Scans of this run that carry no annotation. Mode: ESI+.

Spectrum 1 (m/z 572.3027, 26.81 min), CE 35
<pre>
331.1979 Th / 100
554.3575 Th / 65
555.3758 Th / 7
</pre>

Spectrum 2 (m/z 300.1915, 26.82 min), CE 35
<pre>
183.1248 Th / 11
187.0637 Th / 100
210.9931 Th / 72
</pre>

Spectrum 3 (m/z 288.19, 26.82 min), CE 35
<pre>
171.0345 Th / 5
185.0665 Th / 4
212.9878 Th / 100
</pre>

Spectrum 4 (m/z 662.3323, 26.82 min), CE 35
<pre>
313.1791 Th / 6
331.2672 Th / 8
400.1949 Th / 13
401.2858 Th / 13
418.1531 Th / 35
419.1880 Th / 15
436.1953 Th / 100
443.1596 Th / 10
522.2515 Th / 6
529.3741 Th / 6
539.2361 Th / 10
549.2137 Th / 6
557.3308 Th / 16
626.3442 Th / 11
627.2543 Th / 14
643.3457 Th / 6
644.3809 Th / 63
645.3544 Th / 30
</pre>

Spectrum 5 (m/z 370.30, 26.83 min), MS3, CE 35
<pre>
196.1289 Th / 5
211.0854 Th / 100
239.1511 Th / 46
257.2324 Th / 57
</pre>

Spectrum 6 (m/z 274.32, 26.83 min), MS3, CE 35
<pre>
142.0321 Th / 12
157.1541 Th / 8
158.0373 Th / 6
175.1387 Th / 67
213.9858 Th / 7
215.1125 Th / 25
239.2684 Th / 13
240.0669 Th / 4
256.2974 Th / 23
257.2553 Th / 100
</pre>

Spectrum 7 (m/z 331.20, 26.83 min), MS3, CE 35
<pre>
129.9440 Th / 19
147.0438 Th / 100
185.0872 Th / 29
216.0406 Th / 6
234.1142 Th / 60
244.1262 Th / 20
295.1412 Th / 10
296.0396 Th / 5
313.1326 Th / 77
314.1337 Th / 19
</pre>

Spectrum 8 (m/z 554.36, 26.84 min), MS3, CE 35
<pre>
196.0792 Th / 7
224.1213 Th / 16
234.2027 Th / 5
313.2347 Th / 7
331.2448 Th / 100
408.4595 Th / 9
536.4071 Th / 9
537.3829 Th / 9
</pre>

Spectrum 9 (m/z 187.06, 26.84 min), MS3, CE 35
<pre>
69.9436 Th / 100
</pre>

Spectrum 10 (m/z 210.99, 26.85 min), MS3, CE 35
<pre>
143.0939 Th / 4
183.0051 Th / 100
</pre>

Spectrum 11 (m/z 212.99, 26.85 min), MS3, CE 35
<pre>
185.0319 Th / 100
</pre>

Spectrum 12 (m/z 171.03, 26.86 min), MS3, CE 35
<pre>
72.0133 Th / 5
98.3016 Th / 5
143.0139 Th / 100
</pre>

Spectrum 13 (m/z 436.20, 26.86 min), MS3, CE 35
<pre>
219.9630 Th / 8
313.1094 Th / 14
331.0565 Th / 16
400.2112 Th / 31
401.2130 Th / 18
418.2192 Th / 100
419.2867 Th / 34
</pre>

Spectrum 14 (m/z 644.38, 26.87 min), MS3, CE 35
<pre>
383.0634 Th / 11
400.2380 Th / 12
401.2640 Th / 9
418.1512 Th / 80
443.1667 Th / 12
460.1943 Th / 10
494.2561 Th / 14
513.2041 Th / 17
539.0148 Th / 19
557.5593 Th / 12
563.0996 Th / 18
598.6028 Th / 12
599.2933 Th / 9
600.4426 Th / 11
608.3898 Th / 19
621.9468 Th / 14
626.2907 Th / 100
627.3802 Th / 49
</pre>

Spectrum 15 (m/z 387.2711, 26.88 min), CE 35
<pre>
157.0293 Th / 11
197.1735 Th / 4
211.1515 Th / 18
228.2392 Th / 20
239.1464 Th / 12
256.1876 Th / 53
257.2552 Th / 10
274.2432 Th / 61
328.2004 Th / 5
351.3643 Th / 6
369.2371 Th / 14
370.2887 Th / 100
377.8391 Th / 14
</pre>

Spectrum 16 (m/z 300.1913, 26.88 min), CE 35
<pre>
183.1449 Th / 11
187.0567 Th / 100
210.9777 Th / 71
</pre>

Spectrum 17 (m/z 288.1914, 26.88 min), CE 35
<pre>
170.9927 Th / 5
185.0999 Th / 4
213.0181 Th / 100
</pre>

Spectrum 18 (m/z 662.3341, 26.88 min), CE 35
<pre>
313.2166 Th / 5
331.2200 Th / 6
400.1207 Th / 14
401.2119 Th / 10
418.1821 Th / 35
419.2889 Th / 16
436.2277 Th / 100
443.2372 Th / 10
444.2192 Th / 4
522.0943 Th / 4
539.3178 Th / 8
540.3345 Th / 7
549.4117 Th / 5
557.2670 Th / 14
626.2792 Th / 11
627.3265 Th / 14
644.2694 Th / 66
645.2702 Th / 24
</pre>

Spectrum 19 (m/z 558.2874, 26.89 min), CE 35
<pre>
340.2621 Th / 4
341.2531 Th / 5
358.3147 Th / 100
540.4165 Th / 5
</pre>

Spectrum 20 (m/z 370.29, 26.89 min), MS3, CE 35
<pre>
196.1109 Th / 5
211.1192 Th / 100
239.0752 Th / 49
257.1959 Th / 60
353.3819 Th / 7
</pre>

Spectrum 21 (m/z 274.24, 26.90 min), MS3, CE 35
<pre>
141.9816 Th / 4
157.1280 Th / 11
175.1779 Th / 43
214.2205 Th / 7
215.1868 Th / 11
239.1167 Th / 13
256.2768 Th / 12
257.1704 Th / 100
</pre>

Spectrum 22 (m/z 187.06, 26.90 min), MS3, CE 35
<pre>
69.8953 Th / 100
140.9870 Th / 4
168.9868 Th / 6
</pre>

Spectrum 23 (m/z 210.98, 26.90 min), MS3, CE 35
<pre>
183.0563 Th / 100
</pre>

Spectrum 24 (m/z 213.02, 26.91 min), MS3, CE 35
<pre>
185.1167 Th / 100
</pre>

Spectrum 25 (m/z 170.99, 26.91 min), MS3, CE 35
<pre>
143.0302 Th / 100
</pre>

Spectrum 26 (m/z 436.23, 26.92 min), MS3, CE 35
<pre>
220.0706 Th / 11
313.1489 Th / 6
331.1047 Th / 13
400.1886 Th / 30
401.2422 Th / 12
418.1896 Th / 100
419.1954 Th / 25
</pre>

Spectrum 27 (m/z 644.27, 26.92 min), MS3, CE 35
<pre>
358.3053 Th / 5
365.2794 Th / 7
383.2064 Th / 8
400.2625 Th / 45
418.2423 Th / 100
483.4512 Th / 6
494.4619 Th / 5
497.4581 Th / 7
511.2653 Th / 10
513.2998 Th / 6
514.3364 Th / 5
525.1812 Th / 5
539.2849 Th / 13
599.4943 Th / 4
608.3419 Th / 6
609.4260 Th / 20
626.3881 Th / 74
627.4529 Th / 37
</pre>

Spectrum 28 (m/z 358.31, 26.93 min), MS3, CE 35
<pre>
147.0223 Th / 6
212.0556 Th / 100
261.0859 Th / 23
323.1235 Th / 12
324.1186 Th / 4
340.3274 Th / 27
341.2749 Th / 97
</pre>

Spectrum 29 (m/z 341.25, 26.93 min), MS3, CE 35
<pre>
86.3832 Th / 4
183.9563 Th / 6
195.0536 Th / 9
212.3582 Th / 13
213.0889 Th / 23
225.7775 Th / 6
244.1385 Th / 32
295.1400 Th / 6
306.0223 Th / 6
313.4602 Th / 10
323.1624 Th / 50
324.1861 Th / 100
</pre>

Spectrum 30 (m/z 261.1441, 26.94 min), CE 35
<pre>
243.0651 Th / 100
</pre>

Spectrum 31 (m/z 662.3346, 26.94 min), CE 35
<pre>
313.1131 Th / 7
331.1478 Th / 10
400.1124 Th / 19
401.2839 Th / 15
418.1948 Th / 48
419.2881 Th / 18
436.2057 Th / 100
443.2119 Th / 9
529.3203 Th / 7
539.3245 Th / 7
540.2743 Th / 9
557.2476 Th / 19
609.3437 Th / 6
626.2918 Th / 10
627.3717 Th / 19
643.4520 Th / 8
644.4086 Th / 59
645.3532 Th / 27
</pre>

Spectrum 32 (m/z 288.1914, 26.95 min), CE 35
<pre>
171.0636 Th / 4
213.0171 Th / 100
</pre>

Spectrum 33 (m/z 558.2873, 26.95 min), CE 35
<pre>
358.1977 Th / 100
540.4753 Th / 4
</pre>

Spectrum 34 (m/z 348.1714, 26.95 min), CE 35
<pre>
150.0504 Th / 6
171.0387 Th / 10
189.0927 Th / 6
198.9961 Th / 28
217.0587 Th / 100
247.0717 Th / 21
249.2254 Th / 9
304.1931 Th / 6
330.1670 Th / 26
</pre>

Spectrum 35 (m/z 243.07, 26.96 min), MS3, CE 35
<pre>
131.9717 Th / 14
197.1257 Th / 100
224.9860 Th / 73
</pre>

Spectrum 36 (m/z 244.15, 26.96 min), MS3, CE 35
<pre>
132.0359 Th / 6
198.0096 Th / 100
225.9801 Th / 99
</pre>

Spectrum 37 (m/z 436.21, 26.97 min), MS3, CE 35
<pre>
220.1335 Th / 8
313.0802 Th / 7
331.1424 Th / 22
400.1168 Th / 21
401.3026 Th / 23
418.1914 Th / 100
419.1931 Th / 35
</pre>

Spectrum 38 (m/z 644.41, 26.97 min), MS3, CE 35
<pre>
255.3851 Th / 6
269.2388 Th / 6
313.1285 Th / 7
349.2529 Th / 4
383.2076 Th / 7
400.2642 Th / 44
418.2129 Th / 89
425.3783 Th / 7
483.3759 Th / 18
511.2379 Th / 5
513.0898 Th / 12
539.5435 Th / 11
582.5368 Th / 6
598.4161 Th / 12
609.0742 Th / 20
626.4219 Th / 100
627.4155 Th / 27
</pre>

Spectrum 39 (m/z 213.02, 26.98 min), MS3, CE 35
<pre>
185.1282 Th / 100
</pre>

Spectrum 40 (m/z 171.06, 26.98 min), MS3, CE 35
<pre>
142.9511 Th / 100
</pre>

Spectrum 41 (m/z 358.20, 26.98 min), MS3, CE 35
<pre>
147.0521 Th / 7
212.0473 Th / 86
261.0600 Th / 23
323.1844 Th / 8
324.2695 Th / 6
340.1112 Th / 24
341.1922 Th / 100
</pre>

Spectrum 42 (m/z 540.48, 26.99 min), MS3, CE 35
<pre>
156.3366 Th / 18
252.1292 Th / 32
280.2203 Th / 27
298.2611 Th / 38
312.2994 Th / 13
340.2047 Th / 45
394.0122 Th / 46
411.5519 Th / 13
451.1336 Th / 18
464.5269 Th / 30
495.3906 Th / 15
496.7729 Th / 13
504.3251 Th / 23
505.2672 Th / 49
512.3312 Th / 52
520.4929 Th / 16
522.1908 Th / 79
523.3083 Th / 100
</pre>

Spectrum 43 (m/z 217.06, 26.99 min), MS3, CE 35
<pre>
169.9712 Th / 17
170.9933 Th / 9
189.0619 Th / 100
199.0468 Th / 70
200.0883 Th / 7
</pre>

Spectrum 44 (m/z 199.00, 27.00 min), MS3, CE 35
<pre>
125.0391 Th / 12
153.1049 Th / 23
155.0677 Th / 9
170.0224 Th / 15
171.1464 Th / 82
181.1423 Th / 100
</pre>

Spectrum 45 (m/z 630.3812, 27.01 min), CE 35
<pre>
226.1169 Th / 13
244.1758 Th / 64
300.1301 Th / 5
313.2143 Th / 6
331.2847 Th / 55
369.1024 Th / 5
387.3148 Th / 10
426.2875 Th / 22
444.3594 Th / 36
466.3474 Th / 6
577.3699 Th / 4
594.4798 Th / 7
600.4400 Th / 14
611.5092 Th / 13
612.5551 Th / 100
</pre>

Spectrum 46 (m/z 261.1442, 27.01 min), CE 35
<pre>
243.0562 Th / 100
244.1485 Th / 6
</pre>

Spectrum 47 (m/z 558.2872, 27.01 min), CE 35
<pre>
358.1709 Th / 100
</pre>

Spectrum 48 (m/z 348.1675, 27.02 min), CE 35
<pre>
150.0036 Th / 9
171.1234 Th / 13
189.0901 Th / 6
199.0625 Th / 49
217.0544 Th / 100
247.1231 Th / 31
249.2497 Th / 7
304.2255 Th / 7
330.1727 Th / 27
</pre>

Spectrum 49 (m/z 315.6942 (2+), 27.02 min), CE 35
<pre>
159.0168 Th / 15
186.9548 Th / 32
444.3398 Th / 100
</pre>

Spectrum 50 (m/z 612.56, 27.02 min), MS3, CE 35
<pre>
226.1780 Th / 9
252.1573 Th / 13
281.4083 Th / 9
296.1993 Th / 18
313.2477 Th / 26
323.1994 Th / 42
341.2857 Th / 27
368.5756 Th / 9
408.3474 Th / 57
414.4645 Th / 20
426.3767 Th / 100
466.3923 Th / 81
484.3972 Th / 24
576.5831 Th / 29
577.4753 Th / 10
582.5377 Th / 30
583.3334 Th / 12
594.4282 Th / 57
</pre>

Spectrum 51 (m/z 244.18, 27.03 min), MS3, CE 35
<pre>
83.9927 Th / 5
129.0327 Th / 35
147.0731 Th / 12
180.9817 Th / 27
209.2387 Th / 7
226.1181 Th / 100
227.1531 Th / 29
</pre>

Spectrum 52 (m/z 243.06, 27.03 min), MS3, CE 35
<pre>
132.1011 Th / 7
197.0337 Th / 100
224.9767 Th / 64
</pre>

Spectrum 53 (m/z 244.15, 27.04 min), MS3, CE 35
<pre>
133.1407 Th / 10
198.1944 Th / 100
226.1039 Th / 44
</pre>

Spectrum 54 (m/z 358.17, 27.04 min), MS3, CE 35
<pre>
146.9569 Th / 5
212.0827 Th / 82
261.1036 Th / 23
323.2102 Th / 9
324.2194 Th / 6
340.1815 Th / 17
341.1618 Th / 100
</pre>

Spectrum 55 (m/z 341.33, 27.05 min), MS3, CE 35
<pre>
212.0276 Th / 6
213.1018 Th / 12
244.0627 Th / 15
272.3201 Th / 6
323.2496 Th / 66
324.1021 Th / 100
</pre>

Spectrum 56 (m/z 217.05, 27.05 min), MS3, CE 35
<pre>
169.9417 Th / 21
170.9413 Th / 5
188.9989 Th / 100
198.9653 Th / 59
</pre>

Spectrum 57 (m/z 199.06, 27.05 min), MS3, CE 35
<pre>
69.7877 Th / 9
124.9363 Th / 20
153.0434 Th / 8
170.4187 Th / 12
171.0808 Th / 100
181.1265 Th / 71
</pre>

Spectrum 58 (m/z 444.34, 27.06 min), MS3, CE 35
<pre>
244.1406 Th / 15
408.3293 Th / 6
426.3206 Th / 100
</pre>

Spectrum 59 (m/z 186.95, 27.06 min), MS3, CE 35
<pre>
159.0591 Th / 100
</pre>

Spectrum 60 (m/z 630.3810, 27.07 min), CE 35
<pre>
226.1229 Th / 17
244.2296 Th / 56
300.1023 Th / 5
313.3682 Th / 5
331.3091 Th / 70
387.3869 Th / 10
408.4484 Th / 4
426.3373 Th / 24
444.4256 Th / 37
594.4744 Th / 8
600.5867 Th / 12
612.4285 Th / 100
</pre>

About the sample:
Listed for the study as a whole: food metagenome, blank sample
Instrument: LTQ-FT (Thermo Fisher Scientific)
Sample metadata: organism: food metagenome; food: Natto
Data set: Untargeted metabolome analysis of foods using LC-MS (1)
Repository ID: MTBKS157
